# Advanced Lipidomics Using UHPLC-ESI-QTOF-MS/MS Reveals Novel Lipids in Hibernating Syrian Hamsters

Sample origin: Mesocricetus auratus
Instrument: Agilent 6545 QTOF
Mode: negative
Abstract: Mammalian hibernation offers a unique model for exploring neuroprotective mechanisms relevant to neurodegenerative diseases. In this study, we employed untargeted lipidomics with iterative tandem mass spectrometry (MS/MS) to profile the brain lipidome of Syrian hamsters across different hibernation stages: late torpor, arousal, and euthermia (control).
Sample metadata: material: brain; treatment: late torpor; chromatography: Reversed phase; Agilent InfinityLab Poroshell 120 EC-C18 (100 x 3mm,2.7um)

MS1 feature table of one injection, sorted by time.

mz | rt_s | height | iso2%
882.981 | 793 | 7.5e2 | -
1062.890 | 794 | 3.3e3 | -
809.580 | 794 | 1.1e3 | -
481.025 | 794 | 1.0e3 | -
1125.887 | 794 | 7.6e2 | -
753.661 | 794 | 7.5e2 | -
1122.914 | 794 | 7.4e2 | -
446.963 | 795 | 9.1e2 | -
221.153 | 795 | 7.0e2 | -
458.977 | 795 | 6.8e2 | -
924.008 | 795 | 6.6e2 | -
242.219 | 795 | 6.6e2 | -
498.992 | 795 | 6.5e2 | -
861.675 | 795 | 2.4e3 | 34
1036.875 | 796 | 1.8e3 | -
591.017 | 796 | 7.3e2 | -
1072.852 | 796 | 6.8e2 | -
788.968 | 796 | 7.1e2 | -
878.808 | 797 | 1.1e3 | -
836.769 | 797 | 8.0e2 | -
743.020 | 797 | 6.7e2 | -
388.997 | 797 | 6.5e2 | -
987.785 | 798 | 7.6e2 | -
769.703 | 799 | 1.6e3 | -
813.729 | 799 | 1.5e3 | -
742.684 | 799 | 7.1e2 | -
862.786 | 800 | 3.3e3 | 28
535.545 | 800 | 2.9e3 | -
482.298 | 800 | 1.3e3 | -
1013.802 | 800 | 1.2e3 | -
778.728 | 800 | 1.0e3 | -
1025.043 | 800 | 8.8e2 | -
139.005 | 800 | 7.1e2 | -
786.709 | 800 | 1.1e3 | 46
785.666 | 800 | 1.1e3 | -
1038.893 | 800 | 1.1e3 | -
865.759 | 800 | 8.4e2 | -
1106.921 | 800 | 7.0e2 | -
495.440 | 800 | 7.0e2 | -
750.732 | 801 | 8.1e2 | -
